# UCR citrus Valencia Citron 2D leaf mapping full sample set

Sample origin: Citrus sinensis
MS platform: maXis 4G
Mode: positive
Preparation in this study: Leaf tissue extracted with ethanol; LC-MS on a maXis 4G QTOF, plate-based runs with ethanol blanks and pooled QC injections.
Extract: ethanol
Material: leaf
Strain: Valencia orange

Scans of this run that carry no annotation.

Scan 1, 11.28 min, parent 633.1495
|mass|Height (%)|
|:---|:---|
|101.062|6|
|207.025|6|
|208.031|11|
|216.006|6|
|223.066|7|
|225.041|10|
|253.829|10|
|265.012|8|
|285.014|9|
|287.005|7|
|302.815|6|
|341.030|6|
|355.870|7|
|371.083|6|
|523.890|7|
|548.671|7|
|627.076|6|
|633.152|100|

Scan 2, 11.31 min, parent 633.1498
|mass|Height (%)|
|:---|:---|
|223.070|5|
|285.006|4|
|358.069|5|
|371.088|4|
|372.106|4|
|373.092|4|
|378.277|4|
|419.164|4|
|441.217|3|
|469.109|4|
|509.010|5|
|567.535|5|
|597.889|4|
|615.226|5|
|628.211|4|
|629.037|6|
|631.323|4|
|633.150|100|

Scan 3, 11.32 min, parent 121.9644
|mass|Height (%)|
|:---|:---|
|116.976|6|
|118.964|6|
|121.963|100|

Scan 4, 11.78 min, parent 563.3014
|mass|Height (%)|
|:---|:---|
|107.081|8|
|249.133|5|
|303.156|5|
|389.329|5|
|405.222|6|
|420.221|6|
|433.199|11|
|434.250|15|
|435.247|5|
|447.216|14|
|447.256|5|
|448.224|10|
|461.233|6|
|507.280|7|
|535.277|22|
|536.296|6|
|560.388|5|
|563.301|100|

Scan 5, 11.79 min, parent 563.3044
|mass|Height (%)|
|:---|:---|
|151.095|7|
|152.960|6|
|295.891|6|
|297.127|6|
|375.158|7|
|417.383|7|
|419.219|7|
|433.201|10|
|435.249|12|
|436.255|7|
|447.207|7|
|447.249|12|
|461.203|14|
|475.174|6|
|501.438|8|
|535.310|11|
|561.297|11|
|563.301|100|

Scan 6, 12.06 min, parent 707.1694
|mass|Height (%)|
|:---|:---|
|107.966|2|
|223.068|3|
|225.072|2|
|268.996|2|
|269.994|2|
|285.131|2|
|297.098|2|
|348.252|2|
|355.086|3|
|356.068|3|
|357.071|2|
|371.094|2|
|430.090|2|
|447.131|3|
|448.125|2|
|458.915|2|
|560.205|2|
|707.171|100|

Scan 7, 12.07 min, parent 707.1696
|mass|Height (%)|
|:---|:---|
|80.943|2|
|225.043|2|
|249.145|1|
|283.123|2|
|299.056|3|
|300.064|2|
|355.072|2|
|361.022|3|
|372.099|2|
|373.095|6|
|377.831|2|
|431.077|2|
|446.124|2|
|447.127|2|
|504.694|2|
|513.811|2|
|632.757|2|
|707.169|100|

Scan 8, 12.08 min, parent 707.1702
|mass|Height (%)|
|:---|:---|
|137.054|3|
|223.060|2|
|255.035|2|
|268.967|2|
|281.047|2|
|293.208|3|
|299.054|2|
|300.058|3|
|360.898|3|
|371.089|2|
|372.102|4|
|413.829|3|
|416.130|2|
|419.191|3|
|477.005|2|
|692.968|3|
|705.511|3|
|707.170|100|

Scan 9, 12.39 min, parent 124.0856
|mass|Height (%)|
|:---|:---|
|83.057|1|
|84.044|1|
|96.052|1|
|107.040|1|
|107.063|1|
|124.086|100|

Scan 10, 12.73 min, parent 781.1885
|mass|Height (%)|
|:---|:---|
|137.138|3|
|187.006|3|
|298.080|5|
|300.055|3|
|337.101|4|
|357.071|5|
|357.120|4|
|371.105|6|
|374.086|4|
|400.723|5|
|447.116|4|
|451.122|4|
|467.387|3|
|477.825|4|
|653.477|6|
|717.965|4|
|779.502|7|
|781.185|100|

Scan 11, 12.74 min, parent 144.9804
|mass|Height (%)|
|:---|:---|
|121.965|100|
|123.963|8|
|131.960|21|
|144.980|42|

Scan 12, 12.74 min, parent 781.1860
|mass|Height (%)|
|:---|:---|
|223.059|5|
|225.042|4|
|267.019|2|
|287.005|3|
|298.086|3|
|299.066|5|
|355.067|5|
|356.068|2|
|357.062|3|
|359.022|2|
|371.102|13|
|372.099|3|
|373.099|4|
|429.086|2|
|446.124|3|
|505.106|2|
|779.482|3|
|781.187|100|

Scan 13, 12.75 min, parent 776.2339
|mass|Height (%)|
|:---|:---|
|223.062|34|
|225.039|30|
|266.999|21|
|281.047|49|
|285.005|34|
|287.005|15|
|297.082|32|
|299.064|80|
|355.072|100|
|356.071|55|
|359.027|46|
|371.101|62|
|372.103|39|
|373.097|16|
|430.084|24|
|445.125|17|
|446.114|23|
|503.118|23|

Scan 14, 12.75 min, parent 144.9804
|mass|Height (%)|
|:---|:---|
|121.964|100|
|123.961|5|
|131.960|33|
|144.981|47|

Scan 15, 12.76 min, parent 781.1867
|mass|Height (%)|
|:---|:---|
|223.060|6|
|225.043|5|
|226.063|3|
|283.046|3|
|285.002|5|
|286.010|3|
|299.058|5|
|299.082|3|
|355.066|3|
|357.067|4|
|359.030|4|
|371.101|3|
|372.097|4|
|373.085|5|
|429.080|5|
|447.118|4|
|654.471|3|
|781.186|100|

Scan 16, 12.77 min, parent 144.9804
|mass|Height (%)|
|:---|:---|
|121.965|100|
|123.962|6|
|131.958|16|
|144.982|38|

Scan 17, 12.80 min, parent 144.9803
|mass|Height (%)|
|:---|:---|
|121.964|100|
|123.961|7|
|131.960|24|
|144.980|37|

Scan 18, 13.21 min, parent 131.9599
|mass|Height (%)|
|:---|:---|
|86.095|9|
|121.964|100|
|131.961|9|

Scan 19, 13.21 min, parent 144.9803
|mass|Height (%)|
|:---|:---|
|121.964|100|
|123.962|8|
|131.960|25|
|144.981|38|

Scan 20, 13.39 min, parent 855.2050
|mass|Height (%)|
|:---|:---|
|207.028|5|
|223.059|6|
|225.042|8|
|285.008|9|
|297.084|5|
|299.058|7|
|355.074|7|
|356.076|12|
|357.070|11|
|359.027|10|
|371.097|15|
|372.102|15|
|373.099|6|
|431.080|5|
|445.115|11|
|447.120|7|
|505.105|6|
|855.202|100|

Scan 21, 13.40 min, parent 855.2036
|mass|Height (%)|
|:---|:---|
|225.043|15|
|226.044|8|
|281.048|11|
|285.010|6|
|297.070|6|
|299.061|16|
|300.057|11|
|301.055|5|
|355.065|10|
|356.070|10|
|359.022|6|
|371.102|17|
|372.103|29|
|373.087|10|
|431.078|7|
|445.115|12|
|447.124|7|
|855.206|100|

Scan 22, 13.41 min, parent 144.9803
|mass|Height (%)|
|:---|:---|
|121.965|100|
|131.960|34|
|144.980|39|

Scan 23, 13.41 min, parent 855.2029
|mass|Height (%)|
|:---|:---|
|168.053|8|
|223.063|18|
|225.039|15|
|281.048|8|
|297.085|9|
|355.068|10|
|356.071|13|
|357.066|15|
|359.026|16|
|360.026|9|
|371.101|17|
|372.094|10|
|373.095|20|
|374.096|11|
|415.028|7|
|431.080|10|
|445.126|9|
|855.203|100|

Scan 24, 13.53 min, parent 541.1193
|mass|Height (%)|
|:---|:---|
|149.046|7|
|167.054|8|
|180.114|7|
|192.039|7|
|245.149|8|
|264.093|8|
|295.117|7|
|299.060|7|
|301.055|12|
|316.797|8|
|372.939|7|
|417.030|10|
|505.101|11|
|506.305|9|
|538.382|8|
|538.575|7|
|539.265|19|
|541.121|100|

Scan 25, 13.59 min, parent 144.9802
|mass|Height (%)|
|:---|:---|
|121.964|100|
|123.963|7|
|131.960|16|
|144.980|37|

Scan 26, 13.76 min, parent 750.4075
|mass|Height (%)|
|:---|:---|
|208.032|8|
|261.151|7|
|331.147|14|
|473.151|7|
|475.266|6|
|637.277|8|
|653.313|7|
|693.295|6|
|693.348|15|
|694.348|7|
|695.366|15|
|696.351|11|
|709.320|7|
|709.379|100|
|710.378|55|
|711.343|16|
|711.382|44|
|711.469|10|

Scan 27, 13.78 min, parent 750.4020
|mass|Height (%)|
|:---|:---|
|152.080|6|
|234.037|5|
|303.809|6|
|327.064|5|
|387.208|9|
|626.320|6|
|653.288|6|
|693.358|10|
|695.357|14|
|696.412|5|
|709.276|5|
|709.381|100|
|710.380|61|
|710.429|13|
|711.379|49|
|712.385|25|
|713.387|9|
|714.402|5|

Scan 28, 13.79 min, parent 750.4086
|mass|Height (%)|
|:---|:---|
|182.961|6|
|192.902|5|
|285.026|5|
|332.172|6|
|337.137|6|
|373.103|6|
|377.282|7|
|473.161|6|
|492.992|6|
|505.194|9|
|693.338|6|
|694.344|9|
|694.385|9|
|709.382|100|
|710.387|34|
|711.384|58|
|712.379|26|
|715.012|6|

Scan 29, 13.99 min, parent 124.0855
|mass|Height (%)|
|:---|:---|
|83.057|2|
|84.042|1|
|124.086|100|

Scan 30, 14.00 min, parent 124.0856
|mass|Height (%)|
|:---|:---|
|82.065|1|
|83.057|1|
|115.956|1|
|124.086|100|

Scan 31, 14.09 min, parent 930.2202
|mass|Height (%)|
|:---|:---|
|223.058|11|
|248.989|12|
|281.050|15|
|299.059|11|
|355.068|9|
|356.074|15|
|357.067|13|
|360.033|9|
|371.097|29|
|372.101|28|
|373.101|27|
|429.086|13|
|431.104|11|
|445.116|18|
|446.123|20|
|447.118|14|
|448.115|11|
|930.219|100|

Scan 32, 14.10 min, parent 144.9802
|mass|Height (%)|
|:---|:---|
|121.964|100|
|123.962|6|
|131.960|21|
|144.980|37|

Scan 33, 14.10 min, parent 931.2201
|mass|Height (%)|
|:---|:---|
|223.062|5|
|224.063|6|
|270.007|5|
|287.011|6|
|299.060|5|
|301.053|8|
|301.216|7|
|343.030|5|
|357.062|7|
|359.060|4|
|378.771|6|
|423.202|5|
|445.112|6|
|617.764|5|
|763.483|7|
|810.056|5|
|929.221|100|
|931.224|76|

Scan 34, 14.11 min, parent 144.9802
|mass|Height (%)|
|:---|:---|
|121.964|100|
|123.962|6|
|131.960|20|
|144.980|38|

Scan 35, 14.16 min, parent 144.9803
|mass|Height (%)|
|:---|:---|
|121.964|100|
|123.963|6|
|131.960|18|
|144.980|43|

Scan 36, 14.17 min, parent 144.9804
|mass|Height (%)|
|:---|:---|
|121.964|100|
|131.958|19|
|144.979|42|

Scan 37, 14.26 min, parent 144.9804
|mass|Height (%)|
|:---|:---|
|121.965|100|
|123.962|8|
|131.960|18|
|144.980|34|

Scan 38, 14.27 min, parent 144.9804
|mass|Height (%)|
|:---|:---|
|121.965|100|
|122.968|4|
|123.964|7|
|131.961|23|
|144.980|43|

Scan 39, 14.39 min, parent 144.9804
|mass|Height (%)|
|:---|:---|
|121.964|100|
|123.963|4|
|131.960|14|
|144.981|37|

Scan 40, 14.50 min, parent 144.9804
|mass|Height (%)|
|:---|:---|
|121.964|100|
|123.963|7|
|131.960|19|
|144.981|37|

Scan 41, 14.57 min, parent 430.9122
|mass|Height (%)|
|:---|:---|
|82.940|8|
|158.963|43|
|225.763|6|
|226.948|100|
|227.946|11|
|228.129|5|
|228.956|25|
|265.019|10|
|292.918|8|
|293.988|8|
|320.864|11|
|321.244|6|
|429.295|6|

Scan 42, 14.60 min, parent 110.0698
|mass|Height (%)|
|:---|:---|
|82.934|2|
|97.008|6|
|108.077|3|
|110.070|100|

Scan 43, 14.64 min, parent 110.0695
|mass|Height (%)|
|:---|:---|
|88.003|45|
|96.972|5|
|97.008|93|
|100.009|14|
|108.078|8|
|110.070|100|

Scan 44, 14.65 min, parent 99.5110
|mass|Height (%)|
|:---|:---|
|79.001|5|
|88.002|46|
|89.000|19|
|97.008|100|
|98.006|31|

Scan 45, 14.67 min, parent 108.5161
|mass|Height (%)|
|:---|:---|
|77.938|11|
|80.932|10|
|88.001|11|
|89.007|20|
|90.999|8|
|97.005|10|
|98.011|100|
|103.950|6|

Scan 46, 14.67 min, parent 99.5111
|mass|Height (%)|
|:---|:---|
|78.998|27|
|82.983|4|
|87.013|6|
|88.003|97|
|88.033|4|
|89.000|38|
|92.998|8|
|97.008|100|
|98.006|55|

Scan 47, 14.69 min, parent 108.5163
|mass|Height (%)|
|:---|:---|
|76.998|21|
|85.048|13|
|87.003|100|
|88.003|19|
|95.010|16|
|95.031|23|
|96.012|65|
|96.967|26|
|97.009|60|
|98.009|99|
|99.947|14|
|104.019|31|
|105.008|47|

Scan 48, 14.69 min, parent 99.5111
|mass|Height (%)|
|:---|:---|
|78.997|8|
|79.995|9|
|87.003|4|
|88.003|34|
|89.000|11|
|92.948|6|
|97.009|100|
|98.006|63|

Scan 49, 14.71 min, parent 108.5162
|mass|Height (%)|
|:---|:---|
|77.998|10|
|86.005|27|
|87.003|100|
|89.069|5|
|95.012|4|
|96.008|72|
|97.008|8|
|97.027|9|
|98.011|25|
|98.940|6|
|99.941|5|

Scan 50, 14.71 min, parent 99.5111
|mass|Height (%)|
|:---|:---|
|78.998|17|
|83.994|6|
|87.005|28|
|88.003|29|
|88.998|5|
|91.005|4|
|93.003|7|
|96.007|11|
|97.008|100|
|98.006|35|

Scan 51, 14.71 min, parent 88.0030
|mass|Height (%)|
|:---|:---|
|76.999|74|
|77.995|21|
|82.995|50|
|86.005|100|
|88.004|22|

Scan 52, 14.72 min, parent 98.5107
|mass|Height (%)|
|:---|:---|
|77.997|15|
|87.003|100|
|88.002|37|
|96.008|87|
|97.008|46|

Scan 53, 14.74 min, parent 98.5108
|mass|Height (%)|
|:---|:---|
|77.997|12|
|87.003|100|
|88.005|21|
|88.021|6|
|90.946|8|
|96.008|53|
|97.008|28|

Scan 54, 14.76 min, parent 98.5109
|mass|Height (%)|
|:---|:---|
|77.999|8|
|87.003|100|
|90.948|4|
|96.008|51|
|97.008|18|

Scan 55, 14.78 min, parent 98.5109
|mass|Height (%)|
|:---|:---|
|77.999|19|
|87.003|100|
|88.004|9|
|96.008|81|
|97.009|14|

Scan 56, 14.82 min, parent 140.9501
|mass|Height (%)|
|:---|:---|
|83.928|6|
|88.928|7|
|90.914|5|
|90.950|10|
|98.974|6|
|100.944|7|
|106.937|5|
|113.964|12|
|115.934|6|
|116.984|8|
|117.937|6|
|118.013|9|
|125.941|6|
|127.032|6|
|128.952|7|
|131.950|7|
|134.992|11|
|140.949|100|

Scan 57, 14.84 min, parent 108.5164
|mass|Height (%)|
|:---|:---|
|77.996|35|
|86.004|20|
|87.003|99|
|88.006|5|
|88.021|8|
|90.877|4|
|95.006|5|
|96.008|100|
|97.027|12|
|98.012|20|
|98.947|5|
|99.942|4|
|103.993|5|
|105.974|8|

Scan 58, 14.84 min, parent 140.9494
|mass|Height (%)|
|:---|:---|
|90.943|9|
|97.968|8|
|98.973|38|
|99.977|8|
|100.943|8|
|102.948|9|
|106.943|9|
|108.953|9|
|113.961|20|
|116.000|6|
|116.992|6|
|118.941|16|
|125.955|6|
|128.947|13|
|128.973|8|
|131.963|7|
|135.999|6|
|140.950|100|

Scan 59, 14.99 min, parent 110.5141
|mass|Height (%)|
|:---|:---|
|87.003|100|
|88.002|9|
|89.001|5|
|90.948|12|
|96.008|52|
|99.945|22|
|100.943|9|
|106.015|5|

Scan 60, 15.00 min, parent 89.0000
|mass|Height (%)|
|:---|:---|
|86.006|24|
|87.003|100|

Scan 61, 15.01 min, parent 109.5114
|mass|Height (%)|
|:---|:---|
|77.999|29|
|86.006|6|
|87.003|100|
|96.009|25|
|97.009|13|
|97.952|5|
|98.000|6|
|99.947|38|
